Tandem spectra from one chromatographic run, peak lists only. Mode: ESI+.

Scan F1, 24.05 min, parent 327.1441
{"mz": [309.1790, 283.1471, 265.1381, 239.1801, 221.1381, 177.1081, 133.0811], "intensity": [10, 18, 5, 18, 20, 53, 100]}

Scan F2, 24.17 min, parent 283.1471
{"mz": [265.0751, 239.1161, 221.0601, 195.1121, 177.9641, 177.0691, 133.9861, 133.0921, 89.0701], "intensity": [7, 19, 12, 15, 8, 70, 3, 100, 42]}

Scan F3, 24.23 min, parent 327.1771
{"mz": [310.1211, 309.1111, 283.1271, 265.2150, 239.1281, 221.0951, 177.9541, 177.0931, 133.0841, 131.0020, 89.0560], "intensity": [3, 7, 21, 5, 20, 19, 4, 57, 100, 2, 3]}

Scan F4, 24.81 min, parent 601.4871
{"mz": [545.4401, 528.5441, 527.3571, 509.4220, 340.3201, 339.3560, 337.2010, 335.2050, 323.2291, 320.1940, 319.3111, 273.1561, 266.2461, 265.2431, 263.2390, 247.1610, 245.1500, 225.9330], "intensity": [76, 40, 100, 21, 16, 59, 10, 28, 16, 19, 41, 14, 23, 51, 61, 16, 52, 10]}

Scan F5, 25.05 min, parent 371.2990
{"mz": [260.1340, 259.1551, 241.1281, 147.0211, 129.0261, 111.0580], "intensity": [4, 100, 39, 40, 51, 13]}

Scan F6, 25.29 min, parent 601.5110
{"mz": [546.4600, 545.4761, 528.5010, 527.4460, 510.4281, 509.4950, 503.3430, 489.4001, 419.2791, 339.2921, 338.1521, 337.2521, 321.3541, 319.2951, 265.2401, 263.2251, 247.1711, 245.2340], "intensity": [28, 100, 18, 45, 16, 29, 9, 12, 9, 78, 9, 24, 14, 50, 63, 55, 18, 25]}

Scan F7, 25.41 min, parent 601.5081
{"mz": [583.4130, 546.2391, 545.4850, 528.4850, 527.4720, 510.5240, 509.4141, 447.2751, 339.2331, 337.2421, 335.3940, 321.2891, 319.2731, 317.2470, 265.2001, 263.2631, 247.1901, 245.2411], "intensity": [11, 16, 100, 32, 65, 19, 42, 11, 65, 45, 17, 16, 60, 20, 64, 89, 15, 48]}

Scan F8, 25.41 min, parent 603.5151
{"mz": [585.4241, 546.4850, 529.4690, 528.4001, 511.5301, 510.3511, 340.3061, 339.3231, 338.2261, 321.3061, 320.2691, 319.3541, 266.2800, 264.2421, 263.2780, 248.2561, 247.2161, 246.2040], "intensity": [13, 91, 39, 81, 13, 19, 36, 100, 26, 32, 25, 25, 62, 47, 25, 26, 85, 14]}

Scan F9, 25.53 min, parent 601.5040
{"mz": [583.3550, 546.4940, 545.4670, 528.4861, 527.5151, 509.3680, 425.3060, 419.3930, 340.2451, 339.2241, 338.2420, 337.3981, 319.3050, 266.2121, 265.2451, 263.3231, 247.2341, 245.2271], "intensity": [18, 40, 100, 27, 77, 18, 17, 21, 18, 52, 17, 21, 42, 21, 60, 68, 21, 44]}

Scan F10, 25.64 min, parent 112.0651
{"mz": [85.0521, 83.0691, 71.0091, 57.9871], "intensity": [100, 10, 20, 6]}

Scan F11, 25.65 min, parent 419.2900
{"mz": [373.8051, 293.8521, 293.0921, 275.1320, 166.9881, 148.9891, 127.1351], "intensity": [4, 3, 100, 80, 15, 33, 36]}

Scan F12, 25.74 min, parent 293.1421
{"mz": [275.1051, 274.2421, 166.9831, 149.0561, 127.1181, 85.1181], "intensity": [10, 3, 45, 100, 16, 5]}

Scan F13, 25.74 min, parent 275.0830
{"mz": [148.9811, 127.1511, 85.0961, 71.1911], "intensity": [41, 100, 67, 16]}

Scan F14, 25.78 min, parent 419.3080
{"mz": [294.0011, 293.1750, 275.1480, 166.9901, 148.9701, 127.0751], "intensity": [4, 100, 92, 8, 42, 44]}

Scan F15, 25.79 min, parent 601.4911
{"mz": [583.5310, 546.4191, 545.3361, 528.4651, 527.4001, 510.3921, 509.4441, 401.3661, 339.3300, 337.3210, 321.3380, 319.3011, 266.2570, 265.1981, 263.2310, 249.0521, 247.1721, 245.1841], "intensity": [19, 48, 100, 44, 80, 14, 44, 14, 52, 21, 14, 49, 12, 50, 75, 13, 16, 41]}

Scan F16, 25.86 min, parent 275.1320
{"mz": [149.0341, 127.1361, 125.9581, 85.0921], "intensity": [23, 100, 2, 60]}

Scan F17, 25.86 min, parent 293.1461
{"mz": [275.1651, 166.9901, 149.0051, 127.1001, 84.9620], "intensity": [10, 28, 100, 11, 3]}

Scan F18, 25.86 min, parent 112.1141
{"mz": [85.0501, 82.9901, 71.0241, 57.9970], "intensity": [100, 12, 19, 6]}

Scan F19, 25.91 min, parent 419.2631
{"mz": [293.1471, 275.1081, 274.1241, 167.0180, 149.0771, 127.1101], "intensity": [49, 100, 12, 3, 35, 33]}

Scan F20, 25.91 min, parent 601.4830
{"mz": [546.4601, 545.4431, 528.3791, 527.3981, 509.4991, 371.3871, 340.3430, 339.2381, 337.1910, 335.3000, 321.2640, 319.2591, 301.2800, 265.2291, 263.1671, 247.1920, 245.1461, 215.1360], "intensity": [36, 100, 53, 79, 30, 10, 17, 87, 29, 10, 17, 97, 10, 85, 45, 19, 38, 15]}

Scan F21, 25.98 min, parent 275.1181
{"mz": [149.0241, 127.1011, 85.0961, 71.1741], "intensity": [79, 100, 77, 7]}

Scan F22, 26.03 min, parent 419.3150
{"mz": [293.1870, 275.0381, 148.9831, 127.1311], "intensity": [27, 100, 38, 25]}

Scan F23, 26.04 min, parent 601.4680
{"mz": [546.4130, 545.3710, 528.4431, 527.4731, 509.4371, 403.3750, 340.1201, 339.2151, 337.2090, 335.2281, 323.2401, 320.2561, 319.2310, 265.2431, 263.2101, 247.1080, 245.2550, 175.1801], "intensity": [40, 100, 39, 74, 20, 13, 14, 73, 22, 10, 13, 16, 41, 71, 73, 21, 27, 12]}

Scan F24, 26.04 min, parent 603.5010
{"mz": [546.4570, 545.4161, 529.4400, 528.4091, 416.3560, 340.2171, 339.2961, 322.1971, 320.2791, 319.1820, 266.1021, 265.2631, 264.1610, 263.2700, 248.2691, 247.2500, 246.0841, 189.1481], "intensity": [38, 5, 21, 20, 9, 16, 43, 7, 19, 6, 24, 100, 15, 17, 6, 27, 9, 7]}

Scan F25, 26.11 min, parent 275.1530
{"mz": [148.9921, 127.1301, 85.0711], "intensity": [100, 49, 35]}

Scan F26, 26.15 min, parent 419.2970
{"mz": [293.0941, 275.1301, 273.2050, 149.0191, 127.1641], "intensity": [28, 100, 3, 79, 26]}

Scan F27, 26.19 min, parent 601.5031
{"mz": [583.5140, 546.4220, 545.4551, 528.3830, 527.4521, 509.4211, 340.1741, 339.2850, 337.1790, 335.1750, 321.3990, 319.2241, 307.3090, 301.2401, 265.2310, 263.2101, 247.1791, 245.2741], "intensity": [21, 40, 100, 31, 85, 31, 13, 45, 29, 11, 11, 49, 12, 13, 46, 49, 20, 30]}

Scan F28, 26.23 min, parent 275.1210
{"mz": [149.0101, 127.1061, 85.1211], "intensity": [100, 22, 16]}

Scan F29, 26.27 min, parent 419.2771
{"mz": [293.1521, 275.8761, 275.0961, 273.9241, 149.0061, 127.1321], "intensity": [13, 3, 100, 8, 90, 12]}

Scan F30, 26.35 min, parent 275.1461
{"mz": [148.9551, 127.0791, 85.0111], "intensity": [100, 19, 17]}

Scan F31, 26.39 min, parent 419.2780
{"mz": [293.1750, 275.8381, 275.1371, 149.0421, 127.0641], "intensity": [15, 4, 91, 100, 12]}

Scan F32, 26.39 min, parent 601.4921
{"mz": [583.5760, 546.4861, 545.4880, 528.4460, 527.4301, 510.3451, 509.5320, 503.3011, 447.3681, 391.1821, 340.3021, 339.2551, 337.2541, 319.2631, 265.2361, 263.2090, 247.1541, 245.2011], "intensity": [16, 49, 100, 26, 69, 12, 25, 11, 11, 11, 11, 75, 26, 73, 72, 60, 27, 46]}

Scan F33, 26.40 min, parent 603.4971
{"mz": [585.3420, 546.4291, 529.5831, 528.5801, 510.3630, 340.3080, 339.2100, 338.2890, 321.2861, 320.2870, 319.3091, 266.2391, 265.1991, 264.2821, 247.2231, 246.1530, 245.1330, 219.1810], "intensity": [6, 30, 21, 16, 12, 11, 26, 6, 20, 13, 16, 18, 100, 7, 24, 8, 9, 5]}

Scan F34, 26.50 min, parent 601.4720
{"mz": [583.5041, 546.4741, 545.4670, 528.5421, 527.4661, 509.3961, 503.3760, 340.2480, 339.2931, 337.2491, 335.2501, 320.3370, 319.2721, 266.1860, 265.2350, 263.2570, 247.2041, 245.2110], "intensity": [15, 41, 100, 31, 91, 25, 10, 11, 58, 31, 16, 11, 57, 10, 61, 64, 18, 45]}

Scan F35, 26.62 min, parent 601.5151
{"mz": [546.4291, 545.4120, 528.4010, 527.4790, 510.3500, 509.4581, 503.4401, 433.3290, 339.3071, 337.3461, 321.2740, 320.2180, 319.3040, 279.3011, 265.1861, 263.2420, 247.2011, 245.1901], "intensity": [39, 100, 30, 97, 21, 41, 18, 18, 96, 17, 26, 25, 65, 16, 56, 63, 36, 31]}

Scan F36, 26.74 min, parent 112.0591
{"mz": [84.9951, 83.0391, 71.0251, 57.9481], "intensity": [100, 10, 20, 7]}

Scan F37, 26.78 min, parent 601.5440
{"mz": [583.5391, 546.4720, 545.4451, 528.4520, 527.4740, 510.5410, 509.4980, 340.2591, 339.2261, 337.3130, 335.1381, 321.3491, 319.2251, 266.1390, 265.2171, 264.2121, 263.2800, 245.1681], "intensity": [22, 33, 100, 28, 90, 11, 25, 12, 76, 24, 11, 14, 85, 15, 69, 14, 55, 39]}

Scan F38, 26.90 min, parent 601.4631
{"mz": [583.4291, 546.3661, 545.4720, 528.4440, 527.4681, 509.3560, 447.4661, 419.2421, 340.3891, 339.2810, 337.2340, 335.3090, 319.3161, 317.2220, 265.2520, 263.2161, 247.2051, 245.1851], "intensity": [21, 30, 98, 35, 53, 41, 15, 12, 14, 100, 26, 13, 73, 13, 81, 66, 26, 36]}

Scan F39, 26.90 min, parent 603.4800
{"mz": [584.3981, 546.4871, 530.4850, 529.4081, 528.4360, 510.4260, 340.2641, 339.2521, 337.3441, 321.2280, 320.3351, 319.2451, 266.2780, 265.2760, 263.2941, 248.3111, 247.2150, 245.2751], "intensity": [12, 26, 7, 28, 23, 11, 30, 75, 13, 17, 14, 21, 22, 100, 19, 16, 29, 14]}

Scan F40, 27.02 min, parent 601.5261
{"mz": [583.4771, 546.4641, 545.4481, 528.4611, 527.4390, 509.4390, 339.3130, 337.2460, 335.3411, 321.1031, 320.3051, 319.2570, 266.1811, 265.2730, 264.1790, 263.2251, 247.2321, 245.2341], "intensity": [25, 36, 100, 36, 68, 31, 79, 23, 12, 13, 16, 59, 19, 77, 12, 63, 18, 29]}

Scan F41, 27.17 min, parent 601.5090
{"mz": [583.5041, 546.5070, 545.3621, 528.3871, 527.4150, 509.5030, 405.3090, 339.2460, 337.2541, 335.2681, 321.3321, 320.2361, 319.2591, 265.2631, 264.1561, 263.2431, 247.2841, 245.3061], "intensity": [9, 31, 100, 26, 73, 21, 9, 59, 19, 14, 9, 8, 52, 51, 9, 56, 14, 36]}

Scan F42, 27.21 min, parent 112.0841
{"mz": [86.0431, 83.0171, 70.9921, 68.9980, 57.9371], "intensity": [3, 59, 100, 5, 38]}

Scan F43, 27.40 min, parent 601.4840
{"mz": [583.4861, 546.4661, 545.5341, 528.4670, 527.4821, 509.3990, 433.3820, 340.2070, 339.2410, 337.2661, 335.2491, 320.1140, 319.2220, 266.1021, 265.2511, 263.1991, 247.1851, 245.2010], "intensity": [20, 55, 100, 41, 76, 23, 12, 20, 92, 36, 12, 12, 79, 10, 71, 84, 37, 40]}

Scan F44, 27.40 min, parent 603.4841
{"mz": [547.5461, 546.4180, 529.3481, 528.4081, 504.3730, 349.3130, 340.2551, 339.2780, 337.2561, 321.3971, 320.2731, 319.1440, 266.2160, 265.2501, 264.2201, 263.2220, 247.2331, 245.1971], "intensity": [15, 36, 21, 35, 12, 11, 23, 60, 23, 18, 29, 20, 25, 100, 19, 14, 40, 20]}

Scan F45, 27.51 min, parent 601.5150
{"mz": [585.2961, 546.5341, 545.3881, 528.4581, 527.4561, 510.3831, 509.5491, 508.4700, 491.3880, 340.1341, 339.2310, 337.2031, 320.3331, 319.3030, 265.2411, 263.2520, 247.3031, 189.0871], "intensity": [10, 60, 100, 50, 66, 13, 28, 10, 10, 10, 81, 35, 13, 69, 91, 60, 26, 11]}

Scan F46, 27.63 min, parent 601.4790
{"mz": [583.3160, 546.5961, 545.5001, 528.4561, 527.4230, 509.3641, 433.4571, 347.2451, 339.2641, 337.2111, 320.3791, 319.2161, 301.1591, 265.1821, 264.1960, 263.2090, 245.2190, 175.1300], "intensity": [7, 19, 100, 27, 67, 26, 12, 10, 52, 13, 23, 54, 18, 74, 13, 65, 16, 8]}

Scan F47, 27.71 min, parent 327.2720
{"mz": [128.0731, 127.1241, 109.1371], "intensity": [10, 100, 13]}

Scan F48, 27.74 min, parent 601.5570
{"mz": [583.4200, 546.6080, 545.4761, 528.4531, 527.4301, 509.3771, 489.4170, 340.1520, 339.2940, 337.2880, 335.2670, 320.2471, 319.2601, 265.1730, 264.2271, 263.1811, 247.2440, 245.2241], "intensity": [20, 16, 100, 38, 64, 15, 10, 11, 54, 17, 12, 11, 60, 51, 13, 59, 15, 16]}

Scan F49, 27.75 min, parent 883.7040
{"mz": [866.5650, 865.7231, 771.5190, 757.6280, 617.5171, 615.3210, 605.5591, 603.4791, 602.4421, 601.4590, 600.4791, 599.4681, 583.5090, 545.4720, 528.4481, 527.4271, 525.4391, 339.3181], "intensity": [15, 28, 5, 4, 6, 4, 4, 20, 19, 100, 12, 46, 5, 13, 6, 20, 7, 6]}

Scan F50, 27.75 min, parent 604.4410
{"mz": [585.5161, 547.3730, 529.4620, 512.3800, 341.3511, 340.3231, 339.1801, 337.0970, 320.7791, 319.1450, 267.2650, 266.1271, 265.1760, 264.3331, 263.1660, 249.2780, 247.2641, 245.1850], "intensity": [8, 12, 44, 7, 21, 13, 46, 6, 15, 19, 10, 17, 100, 16, 14, 11, 46, 20]}

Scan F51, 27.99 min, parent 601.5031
{"mz": [546.4401, 545.4450, 544.4191, 528.5021, 527.4521, 510.4010, 509.3711, 340.2440, 339.2690, 337.2700, 335.2010, 320.2440, 319.2621, 265.2631, 264.2681, 263.2310, 247.2061, 245.2261], "intensity": [46, 100, 21, 33, 61, 15, 21, 20, 72, 18, 20, 17, 44, 59, 22, 66, 28, 38]}

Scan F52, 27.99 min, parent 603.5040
{"mz": [584.4170, 546.4521, 529.3231, 528.3881, 510.4271, 341.2630, 340.1160, 339.2411, 338.2121, 321.1551, 320.2910, 319.3281, 266.1380, 265.2731, 264.2910, 248.2181, 247.2280, 245.2200], "intensity": [7, 23, 9, 14, 9, 20, 14, 41, 11, 11, 16, 14, 21, 100, 8, 12, 30, 12]}

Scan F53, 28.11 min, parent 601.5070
{"mz": [546.4031, 545.3950, 528.4970, 527.5211, 509.4871, 377.3360, 361.2320, 339.1411, 337.2990, 336.1521, 335.1800, 320.2801, 319.2451, 305.2230, 264.0340, 263.2501, 247.2511, 245.1961], "intensity": [34, 100, 30, 85, 19, 15, 14, 89, 35, 13, 14, 18, 85, 15, 22, 47, 21, 40]}

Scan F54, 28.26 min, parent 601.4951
{"mz": [583.4341, 546.3430, 545.4070, 528.4061, 527.3611, 339.2661, 338.1351, 337.2310, 335.2801, 320.2721, 319.3951, 317.1901, 266.1670, 265.2691, 264.2411, 263.2591, 247.1971, 245.1980], "intensity": [26, 21, 100, 31, 83, 84, 27, 19, 16, 34, 75, 18, 15, 81, 16, 73, 42, 39]}

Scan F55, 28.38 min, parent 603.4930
{"mz": [547.3301, 546.4561, 529.5110, 528.4610, 342.3011, 341.2230, 340.2131, 339.2891, 338.2370, 321.3741, 320.2891, 319.3741, 266.1440, 265.2100, 264.2601, 247.2261, 245.1830, 219.0181], "intensity": [10, 34, 22, 25, 10, 32, 14, 57, 6, 12, 30, 31, 32, 100, 10, 18, 21, 8]}

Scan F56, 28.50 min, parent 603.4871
{"mz": [548.5511, 546.4761, 529.2940, 417.2891, 408.7230, 407.4120, 389.2520, 340.1730, 337.3121, 321.2350, 320.2341, 319.3080, 266.1380, 265.1941, 263.2471, 247.1921, 246.2721, 175.0271], "intensity": [20, 40, 12, 10, 10, 8, 12, 15, 24, 13, 8, 12, 40, 100, 20, 44, 17, 14]}

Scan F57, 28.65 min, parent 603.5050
{"mz": [546.5001, 529.4150, 528.3680, 341.3121, 340.3570, 339.1821, 336.1690, 321.3900, 320.1851, 319.2771, 267.2870, 266.2870, 265.2910, 264.1991, 263.3181, 248.1660, 247.2861, 245.1300], "intensity": [61, 31, 23, 59, 24, 33, 16, 16, 19, 71, 31, 30, 100, 16, 63, 17, 22, 19]}

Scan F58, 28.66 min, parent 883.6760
{"mz": [866.6771, 865.7260, 799.5630, 785.6410, 771.6671, 617.5300, 615.4010, 603.4360, 602.5230, 601.5370, 600.4531, 599.4771, 545.4570, 543.4141, 527.3810, 525.4291, 501.3831, 341.3851], "intensity": [14, 33, 5, 5, 9, 6, 8, 20, 14, 60, 30, 100, 11, 17, 9, 13, 5, 6]}

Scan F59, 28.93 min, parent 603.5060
{"mz": [546.5151, 529.5100, 528.4580, 510.5500, 342.1750, 341.2851, 339.2670, 335.3111, 321.2411, 320.2780, 319.2870, 267.2150, 265.2621, 264.2130, 263.2491, 247.2461, 245.1451, 175.2161], "intensity": [31, 37, 39, 13, 17, 39, 43, 16, 21, 15, 71, 39, 100, 28, 67, 26, 26, 16]}

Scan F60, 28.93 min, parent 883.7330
{"mz": [866.6620, 865.6770, 785.5910, 771.6570, 617.5021, 615.4740, 605.5131, 603.5500, 602.5511, 601.5220, 600.3970, 599.4631, 544.4011, 543.4410, 527.4991, 526.3810, 525.3691, 341.3071], "intensity": [12, 35, 9, 8, 5, 8, 6, 12, 10, 43, 31, 100, 7, 11, 7, 6, 15, 12]}

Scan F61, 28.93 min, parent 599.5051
{"mz": [581.3710, 544.4540, 543.4631, 525.3810, 508.5140, 507.3881, 501.5461, 443.2270, 433.3061, 339.3031, 337.2991, 320.2621, 319.2740, 317.3081, 299.1411, 263.2380, 245.1800, 243.1750], "intensity": [21, 43, 100, 54, 11, 31, 13, 10, 16, 17, 58, 15, 41, 25, 13, 46, 30, 11]}

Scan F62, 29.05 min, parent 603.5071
{"mz": [547.5530, 546.4880, 530.5911, 528.5911, 511.4701, 341.3690, 340.1880, 339.3620, 324.9680, 321.3121, 319.2681, 267.2760, 266.2620, 265.2241, 264.2001, 263.2281, 247.2701, 245.2091], "intensity": [17, 32, 34, 28, 20, 100, 39, 42, 22, 21, 73, 38, 31, 77, 37, 56, 51, 36]}

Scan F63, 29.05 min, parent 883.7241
{"mz": [866.7090, 865.6801, 785.6371, 771.6180, 757.5641, 617.4800, 615.4310, 603.5151, 602.5090, 601.4880, 600.4141, 599.5140, 563.5060, 545.5391, 544.3621, 543.3630, 527.4501, 525.4150], "intensity": [13, 30, 5, 6, 7, 4, 4, 14, 10, 34, 26, 100, 5, 7, 4, 9, 4, 11]}

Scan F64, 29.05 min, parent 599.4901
{"mz": [581.3680, 544.3771, 543.3640, 526.3641, 525.3781, 507.4320, 501.6641, 487.2740, 339.2821, 338.3011, 337.1420, 319.2300, 317.2610, 301.1511, 264.1320, 263.1760, 245.2130, 221.1831], "intensity": [20, 65, 98, 49, 100, 49, 16, 20, 25, 17, 68, 77, 44, 16, 18, 99, 28, 23]}

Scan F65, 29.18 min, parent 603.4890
{"mz": [546.4590, 529.4850, 528.4850, 342.2060, 341.3020, 340.2440, 339.2090, 321.2830, 320.2451, 319.2961, 267.2161, 266.2751, 265.2100, 264.1911, 263.1760, 248.2930, 247.2621, 245.2031], "intensity": [28, 25, 31, 13, 91, 17, 45, 12, 21, 67, 38, 28, 100, 27, 71, 15, 33, 27]}

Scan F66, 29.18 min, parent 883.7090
{"mz": [866.6851, 865.6591, 785.5560, 772.6201, 771.5350, 617.4790, 615.4740, 603.4840, 602.5941, 601.4691, 600.5050, 599.4691, 581.4720, 545.3901, 543.4760, 527.4471, 525.4061, 341.2721], "intensity": [11, 30, 6, 4, 6, 4, 4, 10, 6, 35, 25, 100, 6, 7, 10, 6, 14, 6]}

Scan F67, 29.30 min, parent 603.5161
{"mz": [584.4000, 546.4540, 529.3970, 528.4440, 341.2601, 340.3411, 339.2711, 321.1960, 320.2300, 319.2201, 267.1470, 266.2440, 265.2391, 264.0740, 263.1691, 249.1170, 245.3061, 175.1440], "intensity": [13, 57, 46, 31, 78, 20, 37, 17, 27, 87, 30, 24, 60, 30, 100, 16, 32, 14]}

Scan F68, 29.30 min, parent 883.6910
{"mz": [866.6071, 865.6821, 799.5981, 785.6541, 771.5970, 615.4631, 605.5041, 603.5420, 602.3260, 601.4930, 600.4551, 599.4431, 545.4011, 543.4681, 527.4001, 526.5400, 525.4960, 359.2190], "intensity": [11, 33, 4, 7, 6, 4, 4, 12, 6, 28, 29, 100, 7, 14, 7, 4, 10, 5]}

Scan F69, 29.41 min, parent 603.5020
{"mz": [546.4870, 530.5441, 529.4521, 528.5931, 511.4861, 510.4361, 341.2701, 340.2110, 339.3520, 319.2151, 267.2331, 266.1941, 265.2551, 264.2791, 263.3040, 247.2340, 245.2011, 189.1131], "intensity": [35, 25, 18, 20, 22, 18, 100, 23, 50, 49, 55, 19, 92, 29, 95, 34, 56, 21]}

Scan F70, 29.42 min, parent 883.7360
{"mz": [866.6671, 865.6620, 785.6251, 771.6321, 757.5131, 615.4001, 603.4781, 602.3890, 601.4510, 600.4431, 599.4661, 581.4360, 545.4750, 543.4391, 527.4391, 526.3570, 525.4301, 341.3121], "intensity": [15, 27, 6, 7, 5, 5, 13, 7, 29, 30, 100, 5, 4, 13, 6, 5, 12, 9]}

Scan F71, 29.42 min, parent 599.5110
{"mz": [581.4710, 544.3990, 543.4211, 526.3630, 525.4110, 507.4590, 501.3591, 443.3051, 339.2751, 338.2421, 337.2301, 319.2370, 317.2720, 299.2771, 263.2501, 245.2410, 243.1271, 189.1770], "intensity": [12, 57, 100, 25, 76, 21, 20, 12, 22, 12, 67, 89, 40, 11, 98, 37, 13, 11]}

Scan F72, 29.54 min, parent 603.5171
{"mz": [547.5861, 546.3290, 529.4630, 528.3920, 472.1570, 341.1901, 339.2270, 323.3560, 322.1950, 319.2261, 265.2101, 264.2250, 263.2740, 249.2971, 245.0110, 227.0991, 203.2221, 201.1041], "intensity": [56, 30, 64, 26, 14, 93, 20, 12, 12, 66, 91, 24, 100, 31, 46, 15, 13, 16]}

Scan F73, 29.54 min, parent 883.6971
{"mz": [866.6301, 865.6790, 799.6451, 785.6860, 771.5910, 757.5940, 617.5220, 603.4840, 602.3791, 601.4590, 600.4471, 599.4200, 545.4031, 543.5031, 527.4150, 525.4211, 507.5101, 341.2511], "intensity": [11, 23, 4, 5, 6, 4, 6, 10, 3, 22, 26, 100, 7, 11, 4, 11, 5, 5]}

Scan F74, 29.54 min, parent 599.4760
{"mz": [544.4350, 543.4070, 526.3710, 525.3820, 510.6730, 507.4301, 465.3081, 419.2891, 396.0980, 389.9211, 357.1821, 339.1511, 337.4191, 320.3741, 319.2780, 263.1841, 243.0821, 175.1830], "intensity": [32, 55, 27, 47, 19, 36, 19, 25, 20, 17, 23, 18, 49, 20, 100, 77, 20, 17]}

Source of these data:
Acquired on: Orbitrap Fusion
Run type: standard
Material: penicillin G
Study: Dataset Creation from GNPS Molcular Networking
